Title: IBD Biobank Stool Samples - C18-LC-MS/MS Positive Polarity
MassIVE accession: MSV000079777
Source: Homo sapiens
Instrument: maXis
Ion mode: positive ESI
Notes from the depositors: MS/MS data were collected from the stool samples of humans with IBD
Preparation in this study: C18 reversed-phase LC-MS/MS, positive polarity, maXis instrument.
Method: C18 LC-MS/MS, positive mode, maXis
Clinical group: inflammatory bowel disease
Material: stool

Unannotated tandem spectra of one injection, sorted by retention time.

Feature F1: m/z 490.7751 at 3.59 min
MZ <- c(245.0747, 227.0638, 217.0795, 201.1214, 199.0697, 129.1011, 136.0739, 155.0815, 181.0569, 120.0795, 110.0710, 312.1535, 157.1325, 231.0954)
rel <- c(1.000, 0.655, 0.550, 0.530, 0.478, 0.329, 0.268, 0.228, 0.221, 0.201, 0.196, 0.194, 0.188, 0.187)

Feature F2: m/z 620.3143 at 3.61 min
MZ <- c(540.0004, 129.1006, 477.9826, 110.0699, 558.0110, 475.9904, 203.0638, 201.1207, 260.0840, 286.1365, 393.9671, 413.9712, 455.9814, 415.9659)
rel <- c(1.000, 0.581, 0.515, 0.345, 0.340, 0.321, 0.265, 0.251, 0.248, 0.246, 0.244, 0.236, 0.235, 0.188)

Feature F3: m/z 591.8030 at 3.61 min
MZ <- c(306.9987, 308.9974, 129.1012, 201.1210, 308.0022, 209.1034, 203.0667, 147.1100, 591.8027, 130.0854, 175.0713, 309.9980, 251.1472, 120.0775)
rel <- c(1.000, 0.246, 0.187, 0.152, 0.147, 0.146, 0.117, 0.117, 0.109, 0.103, 0.099, 0.098, 0.093, 0.087)

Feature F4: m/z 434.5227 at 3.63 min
MZ <- c(129.0973, 187.1005, 110.0669, 225.0894, 120.0764, 142.0803, 227.0943, 197.0957, 294.1694, 127.0813, 130.0996, 208.0649, 354.1262, 166.0803)
rel <- c(1.000, 0.776, 0.769, 0.440, 0.395, 0.274, 0.255, 0.226, 0.194, 0.179, 0.176, 0.175, 0.174, 0.162)

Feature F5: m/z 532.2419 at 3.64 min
MZ <- c(243.1250, 183.1061, 173.0502, 129.0977, 530.2479, 132.0974, 244.1228, 201.1152, 110.0669, 272.1140, 120.0763, 268.1321, 229.1068, 159.0842)
rel <- c(1.000, 0.722, 0.538, 0.507, 0.457, 0.386, 0.382, 0.378, 0.366, 0.363, 0.353, 0.318, 0.311, 0.281)

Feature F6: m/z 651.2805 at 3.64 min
MZ <- c(129.0976, 187.0991, 294.1709, 110.0672, 568.2156, 226.1092, 159.0823, 411.1854, 354.1268, 201.1143, 382.1233, 225.0902, 469.1496, 267.0969)
rel <- c(1.000, 0.374, 0.317, 0.278, 0.229, 0.215, 0.207, 0.192, 0.178, 0.168, 0.161, 0.159, 0.159, 0.157)

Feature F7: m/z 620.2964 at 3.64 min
MZ <- c(539.9865, 477.9702, 129.0972, 475.9766, 393.9569, 557.9927, 159.0853, 455.9688, 413.9618, 201.1166, 331.9399, 351.9465, 415.9563, 332.9239)
rel <- c(1.000, 0.479, 0.346, 0.302, 0.280, 0.245, 0.213, 0.197, 0.187, 0.171, 0.168, 0.142, 0.139, 0.118)

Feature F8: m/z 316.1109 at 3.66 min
MZ <- c(159.0828, 188.0600, 132.0734, 144.0717, 130.0572, 170.0506, 146.0512, 142.0563, 225.0885, 189.0612, 160.0859, 143.0623, 270.1085, 142.0247)
rel <- c(1.000, 0.806, 0.560, 0.372, 0.368, 0.347, 0.286, 0.204, 0.130, 0.090, 0.083, 0.082, 0.082, 0.072)

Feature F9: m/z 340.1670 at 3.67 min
MZ <- c(116.0642, 197.1161, 229.1411, 120.0740, 110.0652, 129.0945, 201.1149, 156.0708, 198.1170, 129.0576, 159.0804, 130.0548, 184.0634, 212.0924)
rel <- c(1.000, 0.908, 0.490, 0.374, 0.319, 0.246, 0.244, 0.241, 0.226, 0.220, 0.197, 0.184, 0.161, 0.160)

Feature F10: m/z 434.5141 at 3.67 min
MZ <- c(129.0953, 110.0660, 187.0976, 120.0739, 225.0838, 227.0878, 197.0911, 213.0753, 189.0629, 188.0613, 136.0676, 199.0952, 201.1109, 181.0492)
rel <- c(1.000, 0.651, 0.606, 0.569, 0.480, 0.479, 0.352, 0.306, 0.300, 0.265, 0.243, 0.239, 0.235, 0.230)

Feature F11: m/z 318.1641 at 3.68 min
MZ <- c(159.0830, 188.0598, 132.0735, 144.0731, 146.0522, 170.0502, 130.0574, 142.0578, 160.0842, 189.0640, 118.0590, 131.0632, 205.0867, 143.0633)
rel <- c(1.000, 0.736, 0.551, 0.410, 0.311, 0.302, 0.296, 0.158, 0.121, 0.111, 0.086, 0.080, 0.075, 0.072)

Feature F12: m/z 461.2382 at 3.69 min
MZ <- c(129.0954, 159.0828, 186.1120, 141.0940, 185.1541, 157.0883, 130.0571, 201.1117, 284.1081, 160.0846, 132.0718, 188.0598, 169.0875, 315.1454)
rel <- c(1.000, 0.435, 0.284, 0.260, 0.251, 0.213, 0.162, 0.132, 0.124, 0.115, 0.097, 0.095, 0.095, 0.092)

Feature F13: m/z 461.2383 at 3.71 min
MZ <- c(129.0951, 159.0823, 185.1540, 186.1125, 120.0735, 284.1087, 130.0560, 157.0885, 141.0943, 226.1062, 169.0876, 173.1197, 130.0980, 185.0831)
rel <- c(1.000, 0.353, 0.234, 0.205, 0.166, 0.156, 0.148, 0.141, 0.131, 0.131, 0.130, 0.127, 0.120, 0.104)

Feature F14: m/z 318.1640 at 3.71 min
MZ <- c(159.0832, 188.0605, 144.0731, 170.0511, 132.0742, 146.0517, 130.0588, 142.0574, 160.0865, 142.0250, 133.0754, 189.0632, 187.0769, 301.1371)
rel <- c(1.000, 0.901, 0.541, 0.386, 0.386, 0.316, 0.236, 0.172, 0.134, 0.113, 0.112, 0.111, 0.108, 0.095)

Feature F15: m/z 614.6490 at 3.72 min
MZ <- c(129.0951, 185.1553, 213.1494, 159.0827, 215.1263, 216.0858, 169.0881, 186.1121, 244.1159, 217.0699, 120.0736, 201.1129, 167.1087, 284.1082)
rel <- c(1.000, 0.348, 0.291, 0.277, 0.219, 0.200, 0.191, 0.186, 0.183, 0.182, 0.174, 0.159, 0.155, 0.155)

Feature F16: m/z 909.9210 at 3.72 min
MZ <- c(413.1422, 342.1105, 240.1200, 215.1272, 431.1536, 360.1209, 169.0883, 343.1142, 694.3455, 408.1996, 479.2351, 241.0679, 414.1518, 527.2573)
rel <- c(1.000, 0.625, 0.500, 0.488, 0.344, 0.328, 0.315, 0.261, 0.218, 0.156, 0.153, 0.152, 0.151, 0.150)

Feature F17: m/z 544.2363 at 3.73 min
MZ <- c(203.0797, 201.1007, 229.0926, 209.0800, 129.0865, 215.1136, 132.0861, 204.0833, 538.1639, 110.0594, 159.0732, 213.0626, 141.0858, 181.0860)
rel <- c(1.000, 0.717, 0.403, 0.249, 0.141, 0.113, 0.111, 0.111, 0.092, 0.086, 0.085, 0.083, 0.082, 0.080)

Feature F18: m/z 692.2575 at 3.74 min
MZ <- c(215.1148, 342.0906, 413.1185, 213.0630, 360.1011, 241.0540, 169.0781, 381.1341, 571.2053, 216.1186, 298.1074, 399.1436, 383.1858, 431.1322)
rel <- c(1.000, 0.771, 0.334, 0.327, 0.264, 0.214, 0.208, 0.203, 0.202, 0.200, 0.182, 0.158, 0.156, 0.145)

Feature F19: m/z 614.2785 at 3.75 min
MZ <- c(129.0870, 185.1396, 120.0650, 159.0726, 184.0861, 141.0863, 197.1093, 136.0603, 113.0590, 187.0498, 274.0734, 215.1152, 157.0762, 186.1037)
rel <- c(1.000, 0.593, 0.545, 0.542, 0.474, 0.441, 0.414, 0.402, 0.393, 0.368, 0.361, 0.359, 0.349, 0.349)

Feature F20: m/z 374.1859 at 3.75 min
MZ <- c(120.0678, 129.0876, 157.1155, 132.0869, 243.1090, 229.1291, 110.0576, 215.1143, 197.1070, 112.0726, 130.0523, 189.1024, 201.1006, 143.1010)
rel <- c(1.000, 0.774, 0.717, 0.700, 0.693, 0.682, 0.680, 0.598, 0.519, 0.433, 0.423, 0.389, 0.384, 0.371)

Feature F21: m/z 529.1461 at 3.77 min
MZ <- c(120.0620, 249.0842, 166.0596, 253.0779, 277.0738, 250.0865, 121.0644, 235.0712, 364.0905, 254.0806, 186.0625, 346.0857, 207.0800, 129.0811)
rel <- c(1.000, 0.783, 0.638, 0.418, 0.369, 0.124, 0.115, 0.109, 0.099, 0.094, 0.090, 0.086, 0.083, 0.081)

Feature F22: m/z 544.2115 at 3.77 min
MZ <- c(203.0715, 201.0919, 229.0822, 110.0544, 141.0800, 159.0676, 209.0693, 129.0813, 120.0605, 230.0835, 202.0939, 212.0669, 136.0540, 102.0366)
rel <- c(1.000, 0.713, 0.440, 0.201, 0.193, 0.193, 0.190, 0.182, 0.170, 0.153, 0.134, 0.132, 0.127, 0.126)

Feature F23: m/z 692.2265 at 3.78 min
MZ <- c(215.1048, 342.0744, 298.0922, 129.0804, 102.0398, 383.1716, 136.0563, 159.0664, 241.0464, 201.0907, 413.1013, 169.0681, 286.1280, 360.0911)
rel <- c(1.000, 0.764, 0.448, 0.411, 0.366, 0.286, 0.250, 0.235, 0.223, 0.218, 0.216, 0.210, 0.185, 0.175)

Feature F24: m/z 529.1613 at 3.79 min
MZ <- c(120.0651, 249.0904, 166.0645, 253.0848, 277.0818, 207.0850, 129.0851, 121.0688, 186.0659, 268.1049, 346.0957, 136.0571, 250.0938, 110.0546)
rel <- c(1.000, 0.588, 0.427, 0.345, 0.317, 0.166, 0.120, 0.105, 0.101, 0.096, 0.095, 0.091, 0.081, 0.080)

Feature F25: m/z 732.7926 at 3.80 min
MZ <- c(129.0847, 226.1258, 254.1167, 284.0859, 229.0886, 426.1445, 256.0576, 120.0663, 398.1542, 201.0930, 385.0922, 226.0902, 116.0544, 243.1030)
rel <- c(1.000, 0.859, 0.750, 0.614, 0.606, 0.591, 0.562, 0.537, 0.524, 0.512, 0.460, 0.458, 0.432, 0.430)

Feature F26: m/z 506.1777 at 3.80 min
MZ <- c(159.0708, 333.1490, 129.0855, 506.1802, 130.0483, 201.0969, 120.0638, 170.0374, 130.0696, 147.0938, 316.1212, 245.0823, 132.0644, 288.1322)
rel <- c(1.000, 0.240, 0.198, 0.191, 0.181, 0.172, 0.165, 0.161, 0.157, 0.141, 0.138, 0.121, 0.119, 0.113)

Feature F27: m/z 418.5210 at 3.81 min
MZ <- c(110.0627, 129.0918, 157.0484, 201.1077, 209.0865, 143.1055, 223.1369, 175.0567, 181.0928, 115.0414, 192.0612, 251.1305, 218.1325, 171.0970)
rel <- c(1.000, 0.697, 0.479, 0.452, 0.393, 0.307, 0.209, 0.181, 0.165, 0.155, 0.140, 0.140, 0.118, 0.112)

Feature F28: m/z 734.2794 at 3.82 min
MZ <- c(129.0919, 734.2800, 240.1141, 244.1095, 294.1573, 226.1006, 560.1552, 277.1292, 130.0940, 258.1234, 360.0955, 423.1873, 702.7784, 496.1614)
rel <- c(1.000, 0.367, 0.327, 0.272, 0.266, 0.249, 0.160, 0.126, 0.110, 0.106, 0.103, 0.100, 0.099, 0.098)

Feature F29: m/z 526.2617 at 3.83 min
MZ <- c(120.0709, 187.0918, 249.1029, 166.0730, 253.0985, 129.0916, 277.0956, 110.0629, 173.1133, 207.0973, 136.0651, 199.0903, 201.1070, 183.1335)
rel <- c(1.000, 0.738, 0.592, 0.461, 0.405, 0.374, 0.303, 0.225, 0.217, 0.196, 0.187, 0.173, 0.172, 0.167)

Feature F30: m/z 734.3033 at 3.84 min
MZ <- c(129.0960, 294.1669, 226.1075, 240.1231, 734.3004, 244.1174, 560.1771, 130.0985, 360.1014, 258.1299, 431.1370, 277.1379, 243.1199, 355.1426)
rel <- c(1.000, 0.357, 0.319, 0.310, 0.258, 0.168, 0.150, 0.139, 0.128, 0.107, 0.106, 0.086, 0.082, 0.080)

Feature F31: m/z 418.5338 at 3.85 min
MZ <- c(110.0660, 129.0962, 157.0550, 143.1096, 201.1143, 209.0930, 223.1428, 175.0623, 348.1537, 322.1756, 178.1259, 218.1380, 183.1067, 192.0685)
rel <- c(1.000, 0.793, 0.507, 0.383, 0.347, 0.313, 0.256, 0.236, 0.226, 0.199, 0.198, 0.177, 0.175, 0.156)

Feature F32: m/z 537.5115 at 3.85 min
MZ <- c(120.0750, 110.0662, 129.0965, 308.1576, 284.1199, 237.1239, 212.1307, 115.0804, 102.0494, 173.0469, 159.0814, 157.0898, 101.0659, 288.0673)
rel <- c(1.000, 0.857, 0.608, 0.541, 0.456, 0.370, 0.359, 0.349, 0.332, 0.330, 0.312, 0.296, 0.295, 0.293)

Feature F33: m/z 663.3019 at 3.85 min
MZ <- c(286.1620, 169.0883, 249.1107, 215.1275, 202.0736, 155.0737, 141.0959, 159.0834, 252.1240, 387.2036, 129.0964, 185.0809, 231.1042, 287.1637)
rel <- c(1.000, 0.544, 0.539, 0.272, 0.246, 0.224, 0.214, 0.206, 0.200, 0.195, 0.193, 0.187, 0.172, 0.172)

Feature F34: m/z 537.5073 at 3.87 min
MZ <- c(110.0639, 120.0736, 237.1209, 129.0944, 201.1113, 136.0648, 129.0585, 173.0469, 157.0881, 127.0443, 308.1544, 173.1175, 130.0431, 185.0449)
rel <- c(1.000, 0.978, 0.729, 0.617, 0.523, 0.521, 0.457, 0.452, 0.433, 0.427, 0.400, 0.389, 0.377, 0.371)

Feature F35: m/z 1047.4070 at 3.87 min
MZ <- c(1047.4062, 675.2650, 415.1393, 213.0746, 226.1059, 129.0949, 204.0731, 244.1135, 585.2255, 787.2870, 677.2595, 544.1771, 916.3190, 413.1420)
rel <- c(1.000, 0.134, 0.100, 0.091, 0.078, 0.076, 0.074, 0.067, 0.064, 0.061, 0.059, 0.045, 0.042, 0.042)

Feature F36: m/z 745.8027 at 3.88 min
MZ <- c(136.0674, 311.1049, 521.2361, 183.1378, 110.0641, 211.1309, 312.1086, 263.1250, 534.2067, 244.1167, 201.1112, 239.0990, 148.0517, 129.0958)
rel <- c(1.000, 0.935, 0.350, 0.345, 0.258, 0.250, 0.224, 0.217, 0.165, 0.164, 0.161, 0.155, 0.142, 0.137)

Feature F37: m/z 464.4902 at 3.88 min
MZ <- c(129.0949, 141.0945, 169.0871, 159.0819, 231.0839, 186.1129, 260.1825, 173.1178, 226.1401, 120.0741, 226.1054, 102.0494, 167.0721, 185.1552)
rel <- c(1.000, 0.502, 0.481, 0.378, 0.279, 0.275, 0.236, 0.227, 0.205, 0.200, 0.194, 0.188, 0.183, 0.177)

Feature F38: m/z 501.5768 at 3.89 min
MZ <- c(110.0655, 197.1169, 129.0944, 120.0742, 169.1236, 493.1743, 253.1516, 237.1185, 215.1274, 132.0944, 235.1050, 479.1957, 350.1956, 454.2148)
rel <- c(1.000, 0.457, 0.453, 0.443, 0.361, 0.224, 0.215, 0.214, 0.178, 0.177, 0.164, 0.156, 0.156, 0.153)

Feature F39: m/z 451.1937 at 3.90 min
MZ <- c(120.0740, 143.1104, 110.0656, 201.1116, 156.0676, 136.0676, 129.0951, 280.1253, 171.1016, 281.0999, 141.0939, 121.0770, 169.0872, 173.1167)
rel <- c(1.000, 0.443, 0.262, 0.234, 0.214, 0.191, 0.142, 0.137, 0.133, 0.130, 0.107, 0.100, 0.090, 0.089)

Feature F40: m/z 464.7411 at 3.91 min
MZ <- c(129.0952, 110.0654, 159.0831, 169.0878, 141.0932, 170.0517, 197.1181, 381.2053, 169.1231, 120.0738, 226.1087, 240.1219, 130.0589, 167.0707)
rel <- c(1.000, 0.569, 0.520, 0.511, 0.410, 0.339, 0.282, 0.250, 0.250, 0.236, 0.228, 0.225, 0.209, 0.200)

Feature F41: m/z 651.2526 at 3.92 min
MZ <- c(277.1047, 276.1207, 166.0777, 159.0824, 225.0874, 120.0750, 110.0655, 568.2046, 294.1301, 227.0899, 382.1143, 129.0956, 228.1205, 469.1412)
rel <- c(1.000, 0.894, 0.692, 0.684, 0.672, 0.624, 0.605, 0.519, 0.481, 0.429, 0.417, 0.413, 0.398, 0.363)

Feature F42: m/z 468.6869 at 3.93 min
MZ <- c(159.0836, 129.0949, 170.0520, 136.0677, 132.0738, 110.0664, 156.0687, 130.0585, 137.0709, 240.1208, 120.0741, 292.1154, 160.0851, 260.1821)
rel <- c(1.000, 0.663, 0.599, 0.403, 0.287, 0.273, 0.203, 0.194, 0.160, 0.159, 0.156, 0.143, 0.133, 0.131)

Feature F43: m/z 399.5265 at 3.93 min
MZ <- c(110.0657, 129.0961, 157.0520, 209.0927, 171.1048, 161.1188, 181.0994, 120.0749, 144.0939, 143.1107, 175.0624, 159.0843, 223.1440, 115.0443)
rel <- c(1.000, 0.958, 0.691, 0.654, 0.449, 0.401, 0.398, 0.371, 0.369, 0.321, 0.286, 0.276, 0.265, 0.250)

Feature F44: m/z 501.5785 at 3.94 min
MZ <- c(129.0960, 120.0738, 110.0652, 213.0739, 136.0680, 229.1436, 392.1755, 173.1164, 227.0882, 116.0644, 201.1120, 215.1271, 159.0829, 226.1089)
rel <- c(1.000, 0.922, 0.666, 0.546, 0.528, 0.482, 0.435, 0.417, 0.391, 0.378, 0.375, 0.354, 0.333, 0.333)

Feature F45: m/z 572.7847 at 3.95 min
MZ <- c(240.0854, 129.0950, 183.0665, 258.0949, 357.1599, 136.0667, 244.1154, 159.0834, 201.0749, 114.0483, 359.1394, 171.1040, 143.1120, 155.0721)
rel <- c(1.000, 0.909, 0.890, 0.853, 0.540, 0.486, 0.440, 0.425, 0.406, 0.371, 0.325, 0.323, 0.320, 0.307)

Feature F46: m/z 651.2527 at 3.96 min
MZ <- c(129.0956, 110.0651, 120.0742, 276.1201, 166.0791, 101.0666, 277.1048, 227.0888, 540.2913, 187.1010, 201.1125, 186.1127, 439.1729, 226.1109)
rel <- c(1.000, 0.820, 0.801, 0.795, 0.732, 0.633, 0.577, 0.563, 0.544, 0.517, 0.497, 0.461, 0.448, 0.442)

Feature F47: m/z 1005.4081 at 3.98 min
MZ <- c(532.2172, 383.1733, 284.1098, 1005.4067, 533.2188, 757.2952, 856.3627, 355.1803, 838.3550, 739.2957, 456.1850, 213.0768, 633.2603, 857.3674)
rel <- c(1.000, 0.348, 0.338, 0.252, 0.238, 0.163, 0.157, 0.128, 0.106, 0.100, 0.098, 0.096, 0.095, 0.095)

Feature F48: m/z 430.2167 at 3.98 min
MZ <- c(159.0838, 129.0958, 170.0513, 120.0747, 132.0739, 144.0734, 130.0594, 240.1236, 200.1297, 255.1363, 142.0578, 187.0760, 260.1810, 171.0545)
rel <- c(1.000, 0.872, 0.823, 0.489, 0.345, 0.275, 0.275, 0.213, 0.182, 0.159, 0.159, 0.155, 0.146, 0.143)

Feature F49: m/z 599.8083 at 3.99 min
MZ <- c(129.0956, 248.1470, 492.2684, 413.1842, 120.0744, 155.0744, 229.1436, 201.1133, 492.7737, 284.1444, 330.1546, 159.0701, 215.1275, 136.0689)
rel <- c(1.000, 0.907, 0.621, 0.546, 0.536, 0.478, 0.451, 0.443, 0.427, 0.410, 0.410, 0.400, 0.381, 0.360)

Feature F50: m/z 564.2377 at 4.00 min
MZ <- c(217.0700, 129.0956, 226.1433, 245.0637, 237.1116, 136.0686, 520.2490, 187.0980, 355.1788, 120.0739, 181.0508, 280.1248, 423.2005, 346.1068)
rel <- c(1.000, 0.660, 0.643, 0.546, 0.474, 0.438, 0.389, 0.310, 0.303, 0.266, 0.265, 0.255, 0.229, 0.214)

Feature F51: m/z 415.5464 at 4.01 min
MZ <- c(129.0952, 215.1278, 130.0786, 197.1190, 147.1053, 173.1195, 185.0811, 243.1210, 167.0745, 272.1067, 157.0888, 347.2133, 260.1830, 226.1051)
rel <- c(1.000, 0.671, 0.353, 0.289, 0.286, 0.261, 0.247, 0.228, 0.216, 0.175, 0.172, 0.156, 0.137, 0.135)

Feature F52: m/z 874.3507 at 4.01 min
MZ <- c(414.2129, 330.1121, 874.3503, 283.1256, 212.0914, 415.2159, 385.1523, 397.1891, 743.2618, 396.2058, 186.0752, 331.1162, 545.2468, 213.0961)
rel <- c(1.000, 0.369, 0.326, 0.309, 0.293, 0.278, 0.132, 0.131, 0.125, 0.102, 0.086, 0.078, 0.075, 0.072)

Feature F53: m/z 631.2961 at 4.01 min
MZ <- c(272.1098, 243.1214, 215.0912, 343.1771, 325.1659, 129.0961, 187.0978, 261.1295, 159.0829, 183.1019, 217.0711, 110.0646, 132.0946, 201.1149)
rel <- c(1.000, 0.915, 0.634, 0.597, 0.563, 0.537, 0.411, 0.382, 0.372, 0.367, 0.309, 0.281, 0.277, 0.250)

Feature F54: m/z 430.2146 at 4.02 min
MZ <- c(159.0821, 129.0957, 170.0499, 120.0741, 110.0646, 132.0964, 127.0415, 160.0871, 142.0585, 213.0715, 116.0658, 132.0756, 173.1180, 130.0586)
rel <- c(1.000, 0.709, 0.504, 0.472, 0.385, 0.322, 0.316, 0.307, 0.304, 0.297, 0.285, 0.273, 0.266, 0.246)

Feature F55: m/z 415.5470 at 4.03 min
MZ <- c(129.0957, 215.1282, 185.0805, 167.0708, 130.0802, 200.1261, 243.1210, 120.0750, 260.1806, 147.1048, 157.0885, 197.1184, 139.0773, 216.1303)
rel <- c(1.000, 0.578, 0.380, 0.278, 0.256, 0.252, 0.224, 0.217, 0.210, 0.194, 0.194, 0.180, 0.155, 0.154)

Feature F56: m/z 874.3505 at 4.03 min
MZ <- c(414.2114, 330.1112, 212.0915, 283.1255, 874.3504, 415.2155, 397.1849, 743.2631, 274.0795, 545.2545, 427.1569, 856.3369, 204.0740, 284.1277)
rel <- c(1.000, 0.426, 0.399, 0.221, 0.188, 0.184, 0.117, 0.115, 0.087, 0.083, 0.079, 0.072, 0.071, 0.070)

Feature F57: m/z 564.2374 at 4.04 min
MZ <- c(129.0950, 217.0694, 226.1428, 520.2446, 110.0655, 187.0952, 245.0636, 136.0694, 120.0740, 237.1089, 355.1783, 201.1142, 159.0830, 277.1034)
rel <- c(1.000, 0.719, 0.499, 0.428, 0.419, 0.374, 0.373, 0.365, 0.354, 0.320, 0.289, 0.264, 0.262, 0.240)

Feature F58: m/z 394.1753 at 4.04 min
MZ <- c(120.0746, 235.0952, 175.0761, 130.0575, 129.0943, 201.1097, 190.0757, 236.0987, 121.0784, 247.1152, 218.0694, 217.0860, 132.0932, 144.0714)
rel <- c(1.000, 0.523, 0.200, 0.160, 0.151, 0.123, 0.122, 0.106, 0.094, 0.088, 0.080, 0.079, 0.075, 0.075)

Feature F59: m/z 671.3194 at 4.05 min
MZ <- c(227.0888, 443.2225, 326.1517, 199.0957, 201.1105, 444.2240, 228.0912, 327.1510, 229.1038, 217.1409, 129.0948, 455.1857, 554.2553, 298.1576)
rel <- c(1.000, 0.653, 0.535, 0.279, 0.245, 0.188, 0.146, 0.127, 0.123, 0.114, 0.088, 0.077, 0.068, 0.067)

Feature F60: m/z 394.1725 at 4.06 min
MZ <- c(120.0736, 235.0934, 175.0756, 129.0951, 130.0568, 121.0767, 217.0830, 190.0739, 173.1175, 103.0483, 132.0932, 141.0919, 247.1109, 110.0656)
rel <- c(1.000, 0.267, 0.144, 0.140, 0.125, 0.123, 0.104, 0.093, 0.090, 0.078, 0.075, 0.073, 0.068, 0.067)

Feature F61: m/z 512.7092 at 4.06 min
MZ <- c(129.0945, 159.0813, 274.1012, 201.1118, 143.0365, 136.0656, 132.0728, 110.0629, 213.1114, 187.0728, 302.0932, 120.0723, 275.1039, 266.0943)
rel <- c(1.000, 0.438, 0.320, 0.315, 0.300, 0.279, 0.259, 0.258, 0.222, 0.218, 0.217, 0.192, 0.189, 0.184)

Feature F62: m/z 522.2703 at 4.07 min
MZ <- c(129.0944, 110.0643, 200.1258, 136.0661, 120.0745, 226.1051, 199.1684, 183.1000, 240.1221, 132.0915, 217.0674, 226.1426, 201.1090, 245.0637)
rel <- c(1.000, 0.651, 0.483, 0.451, 0.403, 0.344, 0.320, 0.308, 0.268, 0.255, 0.247, 0.229, 0.219, 0.213)

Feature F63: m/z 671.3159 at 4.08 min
MZ <- c(227.0877, 443.2214, 199.0947, 326.1496, 201.1099, 444.2226, 217.1408, 228.0905, 229.1022, 298.1590, 327.1504, 554.2451, 202.1140, 425.2139)
rel <- c(1.000, 0.442, 0.411, 0.391, 0.222, 0.139, 0.130, 0.125, 0.073, 0.066, 0.066, 0.062, 0.060, 0.055)

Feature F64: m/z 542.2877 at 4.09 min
MZ <- c(185.1526, 129.0934, 227.0871, 199.0941, 215.1245, 436.2178, 169.0845, 201.1077, 186.1125, 413.2207, 141.0927, 243.1170, 342.1068, 120.0700)
rel <- c(1.000, 0.993, 0.853, 0.768, 0.567, 0.417, 0.393, 0.341, 0.320, 0.277, 0.271, 0.271, 0.258, 0.251)

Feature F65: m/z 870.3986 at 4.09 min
MZ <- c(628.2883, 398.1414, 497.2003, 870.4003, 629.2903, 287.1163, 739.3134, 399.1423, 640.2525, 641.2504, 213.0726, 380.1296, 721.3030, 270.0887)
rel <- c(1.000, 0.817, 0.382, 0.323, 0.318, 0.274, 0.260, 0.234, 0.206, 0.172, 0.149, 0.145, 0.142, 0.135)

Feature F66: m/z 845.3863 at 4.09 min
MZ <- c(845.3884, 659.3019, 213.1089, 187.0971, 411.1948, 641.2825, 660.3001, 383.2029, 298.1201, 546.2177, 445.1786, 282.1623, 300.1325, 558.2495)
rel <- c(1.000, 0.756, 0.617, 0.558, 0.539, 0.455, 0.442, 0.354, 0.345, 0.328, 0.297, 0.286, 0.280, 0.270)

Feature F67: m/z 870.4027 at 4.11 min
MZ <- c(628.2908, 398.1425, 497.2058, 287.1165, 870.4008, 739.3128, 629.2921, 213.0732, 640.2504, 622.2393, 380.1322, 270.0907, 370.1506, 511.2166)
rel <- c(1.000, 0.976, 0.509, 0.407, 0.393, 0.355, 0.345, 0.306, 0.268, 0.251, 0.234, 0.229, 0.205, 0.180)

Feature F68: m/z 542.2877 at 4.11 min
MZ <- c(129.0924, 201.1082, 227.0898, 136.0673, 120.0729, 215.1268, 185.1527, 229.1089, 199.0968, 265.1139, 186.1121, 283.1226, 229.1380, 216.1270)
rel <- c(1.000, 0.541, 0.413, 0.397, 0.357, 0.338, 0.333, 0.329, 0.289, 0.254, 0.222, 0.221, 0.216, 0.204)

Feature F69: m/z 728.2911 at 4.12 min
MZ <- c(215.1260, 245.0642, 346.1028, 217.0693, 129.0945, 328.0950, 201.1110, 155.0693, 243.1209, 237.1089, 102.0516, 141.0966, 311.1501, 433.1719)
rel <- c(1.000, 0.362, 0.362, 0.308, 0.304, 0.280, 0.234, 0.225, 0.208, 0.201, 0.196, 0.191, 0.180, 0.163)

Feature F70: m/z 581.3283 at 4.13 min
MZ <- c(229.1403, 169.0867, 230.1427, 141.0918, 129.0938, 185.1157, 282.1645, 397.2234, 300.1714, 120.0721, 102.0493, 115.0829, 183.1343, 240.1199)
rel <- c(1.000, 0.153, 0.136, 0.127, 0.115, 0.113, 0.111, 0.089, 0.087, 0.086, 0.072, 0.071, 0.068, 0.066)

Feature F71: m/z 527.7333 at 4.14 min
MZ <- c(110.0646, 157.0515, 203.0543, 209.0905, 175.0608, 120.0730, 129.0940, 223.1427, 260.0726, 351.1960, 115.0426, 322.1703, 201.1122, 132.0939)
rel <- c(1.000, 0.675, 0.406, 0.395, 0.363, 0.362, 0.346, 0.308, 0.298, 0.270, 0.260, 0.245, 0.223, 0.210)

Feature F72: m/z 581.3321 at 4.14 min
MZ <- c(229.1419, 397.2224, 169.0875, 230.1456, 282.1650, 129.0945, 141.0930, 120.0747, 157.1251, 185.1192, 159.0800, 300.1733, 110.0650, 183.1384)
rel <- c(1.000, 0.260, 0.232, 0.153, 0.140, 0.131, 0.123, 0.092, 0.092, 0.088, 0.088, 0.077, 0.063, 0.060)

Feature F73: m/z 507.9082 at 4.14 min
MZ <- c(136.0683, 129.0944, 110.0653, 120.0732, 212.0876, 159.0804, 156.0676, 166.0757, 195.0641, 185.1538, 173.0511, 132.0945, 160.0863, 158.0502)
rel <- c(1.000, 0.830, 0.828, 0.824, 0.610, 0.532, 0.434, 0.407, 0.381, 0.370, 0.368, 0.364, 0.357, 0.333)

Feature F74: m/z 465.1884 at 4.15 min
MZ <- c(302.1319, 136.0668, 129.0952, 120.0738, 188.0597, 303.1331, 110.0666, 146.0504, 205.0834, 159.0813, 166.0738, 201.1121, 101.0640, 141.0941)
rel <- c(1.000, 0.923, 0.491, 0.337, 0.334, 0.311, 0.241, 0.232, 0.214, 0.200, 0.186, 0.182, 0.173, 0.168)

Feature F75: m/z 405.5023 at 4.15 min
MZ <- c(120.0740, 110.0649, 129.0946, 173.1187, 136.0670, 235.1036, 188.0599, 207.1107, 130.0578, 245.0865, 169.0821, 201.1125, 195.0768, 225.0851)
rel <- c(1.000, 0.842, 0.652, 0.504, 0.493, 0.421, 0.384, 0.370, 0.246, 0.244, 0.242, 0.236, 0.230, 0.219)

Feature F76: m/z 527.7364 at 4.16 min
MZ <- c(110.0665, 129.0954, 201.1136, 157.0510, 203.0536, 115.0448, 181.0985, 213.0750, 102.0514, 120.0748, 223.1421, 209.0926, 221.0919, 240.1211)
rel <- c(1.000, 0.967, 0.528, 0.448, 0.435, 0.413, 0.396, 0.386, 0.383, 0.383, 0.377, 0.372, 0.368, 0.288)

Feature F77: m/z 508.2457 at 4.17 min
MZ <- c(110.0664, 129.0961, 120.0760, 183.1408, 130.0592, 132.0731, 227.0989, 201.1132, 169.1243, 136.0697, 229.1456, 237.0832, 157.1241, 166.0767)
rel <- c(1.000, 0.987, 0.702, 0.547, 0.540, 0.537, 0.519, 0.501, 0.499, 0.486, 0.460, 0.438, 0.397, 0.392)

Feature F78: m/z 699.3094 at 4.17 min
MZ <- c(229.1433, 413.1473, 342.1149, 169.0889, 360.1201, 697.3276, 298.1255, 241.0685, 397.2338, 167.0748, 231.0848, 130.0442, 187.1346, 212.1267)
rel <- c(1.000, 0.687, 0.632, 0.542, 0.454, 0.411, 0.385, 0.329, 0.315, 0.311, 0.301, 0.299, 0.299, 0.297)

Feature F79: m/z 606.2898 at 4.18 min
MZ <- c(120.0745, 110.0667, 129.0957, 159.0843, 173.1205, 276.1200, 187.0636, 171.1033, 173.0842, 332.0849, 373.1624, 383.1721, 213.1497, 111.0700)
rel <- c(1.000, 0.485, 0.442, 0.352, 0.292, 0.285, 0.277, 0.257, 0.251, 0.234, 0.234, 0.234, 0.229, 0.228)

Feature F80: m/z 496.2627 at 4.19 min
MZ <- c(215.1325, 129.0994, 120.0774, 155.0779, 130.0672, 226.1455, 159.0864, 110.0691, 173.0889, 229.0834, 136.0712, 169.1278, 127.0813, 201.1167)
rel <- c(1.000, 0.948, 0.707, 0.568, 0.387, 0.387, 0.320, 0.307, 0.295, 0.285, 0.281, 0.281, 0.278, 0.276)

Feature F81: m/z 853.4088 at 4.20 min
MZ <- c(279.1254, 350.1284, 187.1028, 853.4105, 390.1578, 407.1515, 286.1636, 129.0987, 215.1331, 279.0850, 286.1300, 182.0745, 520.2263, 216.0922)
rel <- c(1.000, 0.286, 0.213, 0.203, 0.176, 0.152, 0.148, 0.147, 0.143, 0.140, 0.135, 0.134, 0.124, 0.123)

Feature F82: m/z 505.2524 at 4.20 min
MZ <- c(120.0761, 129.0996, 199.1029, 110.0686, 227.0974, 226.1104, 215.1316, 279.1615, 102.0512, 136.0723, 159.0845, 237.1324, 187.0892, 240.1262)
rel <- c(1.000, 0.986, 0.704, 0.482, 0.461, 0.307, 0.304, 0.284, 0.271, 0.271, 0.269, 0.248, 0.240, 0.233)

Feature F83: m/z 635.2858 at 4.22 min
MZ <- c(217.0768, 328.1034, 245.0690, 129.0990, 237.1163, 226.1483, 161.0867, 136.0717, 120.0787, 159.0882, 491.1590, 346.1144, 181.0567, 201.1179)
rel <- c(1.000, 0.775, 0.733, 0.600, 0.526, 0.514, 0.484, 0.471, 0.443, 0.374, 0.266, 0.259, 0.250, 0.250)

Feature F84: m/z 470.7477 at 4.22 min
MZ <- c(120.0773, 446.2487, 233.1580, 248.1539, 207.1071, 129.0981, 282.1378, 171.1088, 181.0921, 147.1079, 130.0831, 121.0805, 349.1981, 447.2495)
rel <- c(1.000, 0.330, 0.243, 0.224, 0.165, 0.137, 0.124, 0.123, 0.117, 0.108, 0.105, 0.104, 0.103, 0.102)

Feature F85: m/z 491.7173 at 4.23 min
MZ <- c(120.0772, 129.0993, 171.0727, 110.0672, 219.0729, 201.1169, 240.1250, 136.0739, 159.0711, 159.0879, 116.0675, 130.0629, 295.1852, 201.0815)
rel <- c(1.000, 0.982, 0.863, 0.783, 0.708, 0.643, 0.518, 0.498, 0.366, 0.353, 0.328, 0.316, 0.283, 0.281)

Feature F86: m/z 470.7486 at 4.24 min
MZ <- c(120.0777, 446.2479, 233.1583, 248.1530, 207.1071, 129.0986, 171.1080, 147.1089, 181.0919, 282.1378, 130.0830, 121.0806, 447.2484, 349.1975)
rel <- c(1.000, 0.276, 0.263, 0.200, 0.166, 0.132, 0.123, 0.117, 0.109, 0.107, 0.097, 0.096, 0.089, 0.085)

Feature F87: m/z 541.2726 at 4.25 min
MZ <- c(169.0922, 223.1489, 251.1436, 286.1674, 298.1309, 141.0984, 110.0677, 120.0783, 178.1284, 189.1183, 445.1933, 528.2313, 199.1009, 129.0987)
rel <- c(1.000, 0.776, 0.711, 0.602, 0.529, 0.524, 0.400, 0.321, 0.310, 0.182, 0.150, 0.149, 0.144, 0.140)

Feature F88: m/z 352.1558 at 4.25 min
MZ <- c(159.0868, 132.0766, 144.0767, 130.0610, 170.0555, 160.0910, 146.0559, 120.0764, 142.0608, 335.1294, 115.0501, 133.0809, 145.0774, 142.0293)
rel <- c(1.000, 0.428, 0.346, 0.229, 0.200, 0.143, 0.138, 0.113, 0.088, 0.076, 0.058, 0.049, 0.041, 0.039)

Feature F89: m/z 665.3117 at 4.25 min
MZ <- c(403.1855, 256.1366, 284.1314, 159.0874, 306.1346, 136.0708, 404.1875, 289.1111, 125.0676, 385.1781, 263.1310, 235.1378, 307.1379, 290.1147)
rel <- c(1.000, 0.641, 0.524, 0.282, 0.279, 0.271, 0.242, 0.237, 0.234, 0.170, 0.169, 0.161, 0.121, 0.101)

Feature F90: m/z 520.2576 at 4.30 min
MZ <- c(110.0691, 157.0572, 120.0782, 175.0671, 129.0994, 209.0983, 203.0619, 115.0478, 251.1440, 223.1508, 181.1041, 221.1237, 230.0718, 237.1174)
rel <- c(1.000, 0.877, 0.747, 0.523, 0.442, 0.351, 0.303, 0.230, 0.224, 0.222, 0.209, 0.202, 0.184, 0.182)

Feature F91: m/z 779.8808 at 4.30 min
MZ <- c(779.8802, 260.0821, 129.0995, 237.1181, 110.0679, 120.0780, 581.2552, 345.1675, 523.2736, 221.1251, 209.0986, 249.1194, 558.2820, 203.0610)
rel <- c(1.000, 0.656, 0.561, 0.399, 0.392, 0.367, 0.276, 0.254, 0.241, 0.226, 0.224, 0.223, 0.197, 0.180)
